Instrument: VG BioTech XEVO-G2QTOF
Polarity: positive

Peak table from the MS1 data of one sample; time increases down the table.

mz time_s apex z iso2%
381.081 507 1.2e2 - -
335.204 507 1.5e2 - -
195.993 507 1.4e2 - -
158.002 507 1.4e2 - -
199.170 507 1.2e2 - -
130.050 508 1.9e2 - -
156.990 508 1.7e2 - -
476.282 508 3.4e2 - -
148.062 508 1.8e2 - -
223.986 508 1.8e2 - -
417.244 509 5.8e2 - -
435.253 509 3.9e2 - -
279.233 509 2.8e2 - -
213.185 509 1.5e2 - -
267.179 509 1.2e2 - -
169.086 509 1.8e2 - -
297.249 509 1.6e2 - -
149.932 509 1.6e2 - -
498.321 509 5.1e2 - -
147.930 509 2.1e2 - -
211.163 509 1.5e2 - -
477.290 510 2.0e2 - -
436.261 510 1.6e2 - -
381.081 510 1.2e2 - -
112.518 510 3.2e2 - -
418.254 510 2.0e2 - -
181.122 510 3.3e2 - -
267.172 511 2.0e2 - -
499.320 511 1.4e2 - -
470.287 511 2.9e2 - -
491.226 511 1.8e2 - -
102.032 511 1.6e2 - -
131.530 511 1.3e2 - -
227.199 511 1.2e2 - -
177.052 511 1.2e2 - -
169.976 511 1.5e2 - -
281.246 511 2.9e2 - -
158.965 512 1.6e2 - -
519.338 512 2.4e2 - -
169.084 512 1.6e2 - -
381.073 513 1.8e2 - -
163.039 514 2.2e2 - -
564.394 514 1.6e2 - -
297.250 515 1.9e2 - -
190.957 515 1.2e2 - -
147.930 515 1.1e2 - -
223.982 515 2.1e2 - -
151.038 515 1.6e2 - -
149.931 515 1.7e2 - -
188.960 516 1.4e2 - -
154.990 516 1.2e2 - -
251.197 516 1.2e2 - -
169.088 516 2.3e2 - -
131.533 516 1.4e2 - -
279.237 517 2.8e2 - -
224.166 517 3.0e2 - -
142.120 517 2.7e2 - -
295.227 517 1.8e2 - -
213.185 517 1.8e2 - -
298.243 517 1.3e2 - -
147.932 518 1.7e2 - -
281.245 518 2.1e2 - -
112.517 518 1.9e2 - -
140.994 518 1.4e2 - -
190.958 518 1.3e2 - -
139.990 518 3.5e2 - -
293.209 518 2.8e2 - -
92.503 518 1.3e2 - -
169.082 519 1.6e2 - -
611.162 519 1.3e2 - -
297.241 519 2.6e2 - -
227.203 519 2.0e2 - -
469.266 519 1.4e2 - -
608.307 519 1.4e2 - -
158.961 519 3.7e2 - -
94.044 519 3.5e2 - -
139.986 519 2.7e2 - -
279.233 519 3.0e2 - -
132.530 519 2.1e2 - -
141.985 519 1.5e2 - -
90.504 520 4.6e2 - -
156.992 520 1.5e2 - -
225.183 520 1.6e2 - -
111.520 520 4.1e2 - -
151.037 520 2.0e2 - -
472.288 520 1.5e2 - -
188.956 520 1.4e2 - -
449.673 520 1.2e2 - -
335.197 520 1.2e2 - -
90.506 521 5.1e2 - -
102.034 521 2.9e2 - -
130.050 521 2.0e2 - -
186.959 521 1.3e2 - -
500.345 521 1.3e2 - -
476.271 521 1.2e2 - -
169.087 521 1.8e2 - -
472.307 521 3.0e2 1 -
518.316 521 2.0e2 - -
171.148 521 1.7e2 - -
142.120 521 3.3e2 - -
195.993 521 1.9e2 - -
184.985 522 5.3e2 - -
438.273 522 3.0e2 - -
297.240 522 2.5e2 - -
493.246 522 1.7e2 - -
335.202 522 1.3e2 - -
158.964 522 2.7e2 - -
279.237 522 2.3e2 - -
611.162 522 1.6e2 - -
167.999 522 1.3e2 - -
493.232 523 2.6e2 1 -
608.298 523 1.3e2 - -
437.289 523 1.2e2 - -
91.503 523 2.9e2 - -
227.201 523 1.6e2 - -
111.522 523 3.8e2 - -
141.983 523 1.6e2 - -
381.080 523 1.3e2 - -
139.988 525 3.6e2 - -
163.040 525 3.1e2 - -
110.020 525 2.9e2 - -
112.519 525 2.7e2 - -
94.046 525 2.8e2 - -
140.995 525 1.3e2 - -
329.249 525 1.4e2 - -
91.007 525 1.3e2 - -
251.202 525 1.2e2 - -
156.989 525 1.4e2 - -
147.930 526 1.5e2 - -
281.244 526 1.2e2 - -
130.050 526 1.9e2 - -
91.506 526 1.8e2 - -
611.169 526 1.6e2 - -
102.036 526 1.3e2 - -
171.152 526 1.3e2 - -
186.979 527 2.0e2 - -
112.520 527 2.2e2 - -
148.057 527 1.9e2 - -
449.672 527 1.5e2 - -
608.288 527 1.5e2 - -
455.274 527 2.6e2 - -
113.018 527 2.0e2 - -
493.225 528 2.2e2 - -
224.168 528 3.5e2 - -
184.989 528 2.9e2 - -
419.261 528 1.7e2 - -
500.339 528 3.7e2 1 -
438.272 528 3.9e2 - -
102.034 528 1.6e2 - -
148.062 528 1.4e2 - -
611.155 529 1.2e2 - -
141.981 529 1.6e2 - -
223.988 529 1.6e2 - -
199.168 529 1.2e2 - -
91.502 529 1.9e2 - -
611.163 530 1.8e2 - -
267.181 530 1.8e2 - -
195.993 530 1.4e2 - -
186.984 530 1.3e2 - -
151.034 530 1.2e2 - -
139.989 530 4.0e2 - -
279.236 530 2.0e2 - -
110.022 530 1.8e2 - -
297.239 530 2.9e2 - -
156.992 530 1.2e2 - -
451.247 531 3.5e2 - -
188.957 531 1.9e2 - -
90.507 531 3.4e2 - -
158.956 531 1.5e2 - -
267.171 531 1.5e2 - -
196.000 531 1.2e2 - -
184.988 532 4.8e2 - -
163.037 532 1.9e2 - -
147.932 532 1.3e2 - -
113.019 532 1.8e2 - -
130.047 532 1.6e2 - -
140.993 532 1.4e2 - -
227.203 532 1.2e2 - -
158.963 532 2.4e2 - -
131.533 532 2.2e2 - -
279.230 532 2.2e2 - -
148.061 533 1.6e2 - -
451.240 533 2.5e2 - -
112.519 533 3.2e2 - -
335.200 533 2.0e2 - -
608.281 533 1.6e2 - -
169.084 533 1.4e2 - -
297.248 533 2.1e2 - -
449.111 533 1.8e2 - -
190.956 533 1.4e2 - -
225.171 533 1.1e2 - -
90.505 534 4.7e2 - -
113.016 534 2.3e2 - -
94.042 534 1.7e2 - -
142.993 535 1.2e2 - -
142.123 536 3.8e2 - -
158.960 536 2.9e2 - -
90.509 536 2.6e2 - -
281.245 536 2.0e2 - -
213.181 536 1.6e2 - -
